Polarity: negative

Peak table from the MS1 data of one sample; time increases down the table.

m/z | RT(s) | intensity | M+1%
113.931 | 887 | 3.1e1 | -
169.877 | 887 | 8.1e0 | -
451.334 | 887 | 6.3e1 | -
685.477 | 887 | 1.5e1 | -
697.484 | 888 | 3.6e1 | -
136.896 | 888 | 1.5e1 | -
142.948 | 888 | 9.1e0 | -
691.541 | 889 | 6.9e1 | -
485.292 | 889 | 4.2e1 | -
272.795 | 889 | 2.5e1 | -
299.270 | 889 | 1.0e1 | -
818.537 | 889 | 7.1e0 | -
118.931 | 890 | 2.6e1 | -
274.794 | 890 | 2.4e1 | -
697.500 | 891 | 4.3e1 | -
176.864 | 891 | 2.0e1 | -
169.882 | 891 | 1.0e1 | -
529.439 | 891 | 1.0e1 | -
767.466 | 891 | 9.1e0 | -
184.865 | 892 | 2.4e1 | -
473.404 | 892 | 1.6e1 | -
437.347 | 892 | 2.9e1 | -
272.799 | 892 | 1.9e1 | -
172.866 | 892 | 1.6e1 | -
901.676 | 894 | 2.6e1 | -
142.942 | 894 | 1.3e1 | -
710.526 | 894 | 9.2e0 | -
125.932 | 894 | 4.5e1 | -
134.898 | 894 | 3.7e1 | -
925.256 | 894 | 1.0e1 | -
1119.847 | 895 | 2.2e1 | -
276.795 | 895 | 1.7e1 | -
283.790 | 895 | 1.4e1 | -
693.540 | 895 | 2.5e1 | -
263.164 | 895 | 1.8e1 | -
137.015 | 895 | 1.4e1 | -
241.795 | 896 | 1.0e1 | -
669.499 | 896 | 3.1e1 | -
136.899 | 896 | 1.6e1 | -
127.929 | 896 | 9.2e0 | -
451.335 | 897 | 6.6e1 | -
465.341 | 897 | 5.0e1 | -
112.985 | 897 | 3.2e1 | -
713.192 | 897 | 1.3e1 | -
128.934 | 897 | 8.8e0 | -
174.867 | 897 | 3.8e1 | -
486.283 | 898 | 1.6e1 | -
669.514 | 899 | 3.3e1 | -
190.860 | 899 | 1.0e1 | -
367.271 | 899 | 3.1e1 | -
102.939 | 900 | 2.9e1 | -
915.679 | 900 | 1.6e1 | -
684.505 | 900 | 1.5e1 | -
697.486 | 901 | 3.9e1 | -
437.348 | 901 | 3.6e1 | -
656.509 | 901 | 1.1e1 | -
114.936 | 901 | 3.3e1 | -
272.795 | 901 | 2.8e1 | -
374.712 | 901 | 1.9e1 | -
485.295 | 902 | 4.2e1 | -
136.896 | 902 | 2.2e1 | -
405.276 | 902 | 1.2e1 | -
465.341 | 902 | 5.1e1 | -
685.503 | 902 | 3.4e1 | -
646.535 | 902 | 2.5e1 | -
300.783 | 903 | 1.4e1 | -
202.863 | 903 | 9.1e0 | -
903.707 | 904 | 2.5e1 | -
201.857 | 905 | 3.1e1 | -
101.934 | 906 | 4.5e1 | -
114.939 | 906 | 3.9e1 | -
189.858 | 906 | 1.7e1 | -
779.506 | 906 | 1.5e1 | -
904.681 | 906 | 2.0e1 | -
390.715 | 906 | 2.0e1 | -
300.787 | 906 | 1.4e1 | -
113.928 | 907 | 4.3e1 | -
325.190 | 907 | 4.0e1 | -
916.705 | 907 | 2.0e1 | -
183.866 | 907 | 1.4e1 | -
216.859 | 907 | 7.4e1 | -
290.787 | 907 | 2.2e1 | -
169.881 | 907 | 1.9e1 | -
1033.780 | 908 | 1.5e1 | -
778.494 | 908 | 2.0e1 | -
465.349 | 909 | 6.4e1 | -
485.295 | 909 | 5.7e1 | -
183.857 | 909 | 1.5e1 | -
692.540 | 910 | 6.9e1 | -
803.538 | 910 | 1.9e1 | -
684.541 | 910 | 3.3e1 | -
374.724 | 910 | 2.5e1 | -
1034.805 | 910 | 1.9e1 | -
101.936 | 911 | 5.5e1 | -
697.495 | 911 | 4.8e1 | -
669.492 | 911 | 4.2e1 | -
376.717 | 911 | 2.3e1 | -
1120.852 | 911 | 2.2e1 | -
263.175 | 911 | 1.7e1 | -
387.703 | 911 | 1.4e1 | -
358.718 | 911 | 1.3e1 | -
174.868 | 911 | 4.1e1 | -
283.785 | 911 | 2.8e1 | -
486.297 | 911 | 1.6e1 | -
627.435 | 911 | 1.2e1 | -
901.683 | 912 | 4.5e1 | -
683.512 | 912 | 4.5e1 | -
903.687 | 912 | 4.1e1 | -
713.184 | 912 | 2.1e1 | -
169.880 | 912 | 1.8e1 | -
118.932 | 913 | 4.4e1 | -
102.937 | 913 | 3.2e1 | -
276.795 | 913 | 2.4e1 | -
479.367 | 913 | 3.9e1 | -
299.782 | 913 | 2.2e1 | -
383.707 | 913 | 2.0e1 | -
451.345 | 914 | 7.0e1 | -
390.718 | 914 | 2.5e1 | -
176.862 | 914 | 2.4e1 | -
125.932 | 914 | 5.2e1 | -
112.991 | 914 | 4.8e1 | -
698.500 | 914 | 2.7e1 | -
1119.852 | 915 | 4.8e1 | -
806.612 | 915 | 1.9e1 | -
903.699 | 915 | 4.8e1 | -
572.423 | 915 | 2.7e1 | -
1033.784 | 915 | 2.1e1 | -
642.444 | 915 | 1.8e1 | -
600.460 | 915 | 1.5e1 | -
613.434 | 915 | 1.1e1 | -
750.535 | 916 | 1.4e1 | -
713.501 | 916 | 3.2e1 | -
112.988 | 917 | 4.5e1 | -
645.536 | 917 | 5.8e1 | -
901.671 | 917 | 4.5e1 | -
1105.839 | 917 | 1.8e1 | -
274.795 | 918 | 5.2e1 | -
370.794 | 918 | 1.6e1 | -
705.531 | 918 | 1.4e1 | -
645.527 | 918 | 5.2e1 | -
374.723 | 918 | 3.0e1 | -
599.451 | 919 | 3.0e1 | -
1033.741 | 919 | 2.6e1 | -
697.511 | 919 | 5.5e1 | -
461.125 | 919 | 4.8e1 | -
669.502 | 919 | 4.5e1 | -
485.291 | 919 | 3.9e1 | -
145.929 | 919 | 1.6e1 | -
759.471 | 920 | 6.5e1 | -
299.787 | 920 | 2.2e1 | -
714.195 | 920 | 1.5e1 | -
213.871 | 920 | 1.5e1 | -
683.503 | 921 | 4.6e1 | -
437.343 | 921 | 3.7e1 | -
466.342 | 921 | 3.3e1 | -
176.865 | 921 | 1.6e1 | -
902.700 | 921 | 3.8e1 | -
1120.833 | 922 | 4.4e1 | 55
452.348 | 922 | 3.4e1 | -
695.529 | 922 | 1.8e1 | -
591.258 | 923 | 5.4e1 | 52
697.498 | 923 | 5.0e1 | -
134.899 | 923 | 3.4e1 | -
316.782 | 923 | 2.2e1 | -
486.293 | 923 | 1.8e1 | -
1105.862 | 923 | 1.6e1 | -
905.712 | 923 | 1.5e1 | -
325.191 | 923 | 5.0e1 | -
1120.864 | 924 | 3.7e1 | -
376.718 | 924 | 2.3e1 | -
686.499 | 924 | 2.1e1 | -
641.428 | 924 | 4.9e1 | -
272.802 | 924 | 2.9e1 | -
925.216 | 924 | 2.4e1 | -
708.500 | 924 | 1.9e1 | -
169.879 | 924 | 1.8e1 | -
405.284 | 924 | 1.7e1 | -
751.478 | 924 | 1.5e1 | -
915.678 | 925 | 3.6e1 | -
1133.858 | 925 | 2.0e1 | -
300.792 | 925 | 1.5e1 | -
698.494 | 925 | 2.7e1 | -
713.191 | 925 | 2.5e1 | -
806.642 | 925 | 2.4e1 | -
376.721 | 926 | 2.4e1 | -
902.685 | 926 | 5.5e1 | -
683.525 | 926 | 5.4e1 | -
694.570 | 926 | 2.2e1 | -
263.174 | 926 | 1.6e1 | -
711.500 | 927 | 7.3e1 | 69
201.861 | 927 | 4.5e1 | -
396.268 | 927 | 3.9e1 | -
276.790 | 928 | 2.7e1 | -
102.939 | 928 | 2.4e1 | -
437.356 | 928 | 4.3e1 | -
641.439 | 928 | 4.2e1 | -
700.530 | 928 | 1.3e1 | -
572.437 | 929 | 3.3e1 | -
273.795 | 929 | 1.0e1 | -
645.541 | 930 | 5.8e1 | -
174.868 | 930 | 3.4e1 | -
272.797 | 930 | 2.9e1 | -
1134.857 | 930 | 2.5e1 | -
1105.853 | 930 | 2.2e1 | -
646.544 | 930 | 4.1e1 | -
198.869 | 930 | 2.5e1 | -
1106.895 | 930 | 1.4e1 | -
375.718 | 930 | 1.4e1 | -
118.936 | 931 | 3.1e1 | -
486.290 | 931 | 1.5e1 | -
293.187 | 931 | 1.4e1 | -
466.338 | 931 | 2.6e1 | -
507.391 | 931 | 2.1e1 | -
681.529 | 931 | 1.9e1 | -
217.860 | 932 | 3.1e1 | -
1121.846 | 932 | 2.6e1 | -
713.534 | 932 | 3.3e1 | -
925.250 | 932 | 2.4e1 | -
667.522 | 932 | 2.2e1 | -
905.710 | 932 | 1.6e1 | -
390.705 | 932 | 1.2e1 | -
695.533 | 933 | 2.1e1 | -
183.865 | 933 | 2.0e1 | -
114.937 | 933 | 5.5e1 | -
125.933 | 933 | 4.7e1 | -
184.872 | 933 | 3.7e1 | -
452.328 | 933 | 3.7e1 | -
707.502 | 933 | 2.7e1 | -
1033.768 | 933 | 2.6e1 | -
176.865 | 933 | 2.0e1 | -
1135.853 | 933 | 1.8e1 | -
531.117 | 933 | 1.6e1 | -
185.865 | 933 | 1.4e1 | -
299.779 | 934 | 2.7e1 | -
714.186 | 934 | 1.3e1 | -
693.543 | 934 | 5.8e1 | -
705.574 | 934 | 2.7e1 | -
316.784 | 934 | 2.6e1 | -
822.546 | 934 | 2.2e1 | -
507.401 | 935 | 1.4e1 | -
1120.849 | 935 | 6.2e1 | -
374.721 | 935 | 3.3e1 | -
748.480 | 935 | 2.2e1 | -
903.689 | 936 | 5.9e1 | -
283.782 | 936 | 3.5e1 | -
1135.870 | 936 | 1.8e1 | -
561.465 | 936 | 1.5e1 | -
887.713 | 936 | 2.7e1 | -
795.534 | 937 | 6.7e1 | -
1106.862 | 937 | 2.0e1 | -
686.494 | 937 | 1.9e1 | -
118.931 | 937 | 5.2e1 | -
368.977 | 937 | 1.3e1 | -
713.193 | 938 | 2.4e1 | -
915.703 | 938 | 4.6e1 | -
217.858 | 938 | 2.3e1 | -
284.782 | 938 | 1.6e1 | -
267.790 | 938 | 1.3e1 | -
1119.849 | 939 | 6.2e1 | -
214.873 | 939 | 1.9e1 | -
681.532 | 939 | 1.7e1 | -
646.536 | 939 | 4.1e1 | -
765.595 | 939 | 2.3e1 | -
1121.839 | 940 | 3.9e1 | -
925.236 | 940 | 2.5e1 | -
102.940 | 940 | 2.0e1 | -
215.853 | 940 | 1.4e1 | -
466.349 | 940 | 3.2e1 | -
1105.842 | 940 | 2.7e1 | -
926.251 | 940 | 1.6e1 | -
145.930 | 941 | 1.7e1 | -
184.867 | 941 | 5.4e1 | -
1133.868 | 941 | 3.4e1 | -
670.510 | 941 | 3.4e1 | -
202.860 | 941 | 2.1e1 | -
189.862 | 941 | 1.1e1 | -
822.552 | 942 | 5.9e1 | -
284.789 | 942 | 2.3e1 | -
358.729 | 942 | 1.4e1 | -
198.870 | 942 | 2.7e1 | -
197.862 | 942 | 2.4e1 | -
467.343 | 943 | 2.6e1 | -
263.171 | 943 | 1.9e1 | -
167.870 | 943 | 1.2e1 | -
325.188 | 943 | 3.5e1 | -
134.897 | 943 | 3.4e1 | -
629.458 | 944 | 4.2e1 | -
485.292 | 944 | 3.9e1 | -
915.684 | 944 | 3.9e1 | -
480.380 | 944 | 3.4e1 | -
573.435 | 944 | 2.8e1 | -
899.677 | 944 | 2.0e1 | -
577.444 | 944 | 1.4e1 | -
787.495 | 944 | 2.6e1 | -
217.862 | 944 | 2.4e1 | -
796.529 | 944 | 1.8e1 | -
1120.856 | 945 | 7.6e1 | -
904.694 | 945 | 4.7e1 | -
823.551 | 945 | 2.7e1 | -
763.580 | 945 | 2.3e1 | -
293.187 | 945 | 2.2e1 | -
713.180 | 945 | 2.7e1 | -
719.553 | 945 | 2.7e1 | -
1091.851 | 945 | 2.3e1 | -
284.785 | 945 | 1.9e1 | -
452.346 | 946 | 5.4e1 | -
686.509 | 946 | 1.8e1 | -
1063.798 | 946 | 1.7e1 | -
1122.863 | 947 | 2.4e1 | -
669.511 | 947 | 6.0e1 | -
184.867 | 947 | 5.6e1 | -
198.867 | 947 | 3.5e1 | -
1135.853 | 947 | 2.8e1 | -
114.936 | 948 | 4.5e1 | -
725.524 | 948 | 3.9e1 | -
509.334 | 948 | 3.2e1 | -
403.170 | 948 | 2.1e1 | -
748.466 | 948 | 1.6e1 | -
1063.777 | 948 | 2.5e1 | -
707.528 | 948 | 2.2e1 | -
925.236 | 949 | 3.0e1 | -
442.167 | 949 | 2.6e1 | -
889.689 | 949 | 1.8e1 | -
395.268 | 949 | 5.6e1 | -
613.412 | 949 | 5.2e1 | -
711.499 | 949 | 4.6e1 | -
693.545 | 949 | 4.2e1 | -
183.861 | 949 | 2.0e1 | -
572.437 | 950 | 5.2e1 | -
667.532 | 950 | 2.7e1 | -
403.165 | 950 | 2.7e1 | -
358.170 | 950 | 1.3e1 | -
485.294 | 950 | 4.6e1 | -
325.190 | 950 | 3.6e1 | -
102.937 | 950 | 3.3e1 | -
368.975 | 950 | 1.2e1 | -
201.862 | 951 | 6.4e1 | -
887.695 | 951 | 6.3e1 | -
669.519 | 951 | 6.0e1 | -
915.685 | 951 | 5.9e1 | 65
1032.527 | 951 | 3.2e1 | -
799.596 | 951 | 1.8e1 | -
132.928 | 951 | 1.2e1 | -
1120.860 | 951 | 7.5e1 | -
359.163 | 951 | 2.4e1 | -
284.786 | 951 | 2.3e1 | -
715.528 | 951 | 2.0e1 | -
985.597 | 951 | 1.5e1 | -
572.434 | 952 | 5.7e1 | -
698.507 | 952 | 4.0e1 | -
283.787 | 952 | 4.1e1 | -
770.524 | 953 | 1.7e1 | -
479.369 | 953 | 5.5e1 | -
628.449 | 953 | 3.3e1 | -
185.862 | 953 | 1.9e1 | -
145.925 | 953 | 1.5e1 | -
705.594 | 953 | 1.1e1 | -
1134.865 | 954 | 4.6e1 | -
274.798 | 954 | 2.8e1 | -
669.505 | 954 | 6.1e1 | -
529.434 | 954 | 2.4e1 | -
980.780 | 954 | 1.2e1 | -
913.597 | 955 | 6.2e1 | -
739.492 | 955 | 3.4e1 | -
1001.255 | 955 | 1.0e1 | -
961.609 | 956 | 6.4e1 | -
1034.784 | 956 | 3.3e1 | -
118.932 | 956 | 3.2e1 | -
647.532 | 956 | 2.2e1 | -
316.789 | 956 | 2.0e1 | -
486.295 | 956 | 1.7e1 | -
829.620 | 956 | 1.4e1 | -
114.937 | 956 | 4.2e1 | -
646.540 | 956 | 3.7e1 | -
1063.807 | 956 | 1.8e1 | -
466.347 | 957 | 4.1e1 | -
853.490 | 957 | 2.7e1 | -
1031.530 | 957 | 6.4e1 | 63
437.347 | 957 | 6.0e1 | -
573.442 | 957 | 3.2e1 | -
174.870 | 957 | 2.3e1 | -
185.868 | 957 | 2.0e1 | -
702.534 | 957 | 1.8e1 | -
904.681 | 958 | 5.8e1 | -
1133.844 | 958 | 5.3e1 | -
685.499 | 958 | 5.0e1 | -
1033.762 | 958 | 4.3e1 | -
134.897 | 958 | 3.2e1 | -
1031.546 | 958 | 6.5e1 | -
670.515 | 958 | 3.3e1 | -
202.865 | 958 | 2.3e1 | -
1092.828 | 958 | 2.0e1 | -
885.685 | 958 | 1.9e1 | -
801.620 | 959 | 2.4e1 | -
629.452 | 959 | 1.6e1 | -
102.936 | 959 | 2.9e1 | -
713.492 | 959 | 2.7e1 | -
790.563 | 959 | 1.4e1 | -
483.346 | 959 | 1.0e1 | -
283.787 | 960 | 4.8e1 | -
